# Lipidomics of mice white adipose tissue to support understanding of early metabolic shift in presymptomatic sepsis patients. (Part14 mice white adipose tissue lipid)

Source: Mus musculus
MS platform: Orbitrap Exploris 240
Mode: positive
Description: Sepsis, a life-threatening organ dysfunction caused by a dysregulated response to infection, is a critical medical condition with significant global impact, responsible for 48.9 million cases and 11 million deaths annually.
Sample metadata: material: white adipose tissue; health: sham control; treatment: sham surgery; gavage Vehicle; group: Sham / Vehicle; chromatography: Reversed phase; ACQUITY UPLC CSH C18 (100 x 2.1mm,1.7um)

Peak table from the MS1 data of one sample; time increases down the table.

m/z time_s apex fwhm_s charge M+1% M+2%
1263.548 892 1.9e6 3 1 95 75
355.070 892 1.2e6 6 1 25 -
1296.281 892 9.4e5 6 1 50 -
1428.351 892 9.3e5 5 1 129 -
1247.371 892 5.6e5 3 - - -
1203.232 892 4.5e5 4 - - -
1176.212 892 4.4e5 7 - - -
285.010 892 4.4e5 5 - - -
359.028 893 1.1e6 5 - - -
996.309 893 9.2e5 5 1 96 -
1353.245 893 8.9e5 3 1 75 68
1204.345 893 7.8e5 3 1 109 -
1000.290 893 5.5e5 13 1 71 -
1409.304 893 4.6e5 3 1 113 -
429.089 893 4.0e5 5 - - -
1482.384 894 7.4e5 3 1 130 105
916.255 894 5.0e5 3 2 153 -
1481.382 894 4.7e5 3 - - -
1278.332 894 5.6e6 4 1 118 -
1335.396 894 2.5e6 3 - - -
1334.396 894 1.9e6 4 - - -
1038.341 894 1.4e6 3 1 62 50
1036.340 894 1.3e6 3 1 99 -
1455.439 894 4.9e5 7 - - -
1412.370 895 1.2e6 15 - - -
672.627 895 6.5e5 4 1 51 -
1493.311 895 3.8e5 5 - - -
1130.294 895 3.8e5 3 1 101 103
632.634 895 3.8e5 3 - - -
650.645 896 1.2e6 3 1 44 -
1159.364 896 8.5e5 4 1 100 65
918.299 896 7.6e5 3 1 85 65
916.802 896 7.2e5 5 1 54 -
1158.363 896 7.1e5 3 - - -
1364.279 898 4.9e6 5 1 124 -
744.654 898 2.0e6 5 1 44 17
738.549 898 1.2e6 25 1 40 25
1361.309 898 1.1e6 12 - - -
1336.249 898 5.6e5 4 1 106 -
1350.258 898 3.7e5 3 1 128 -
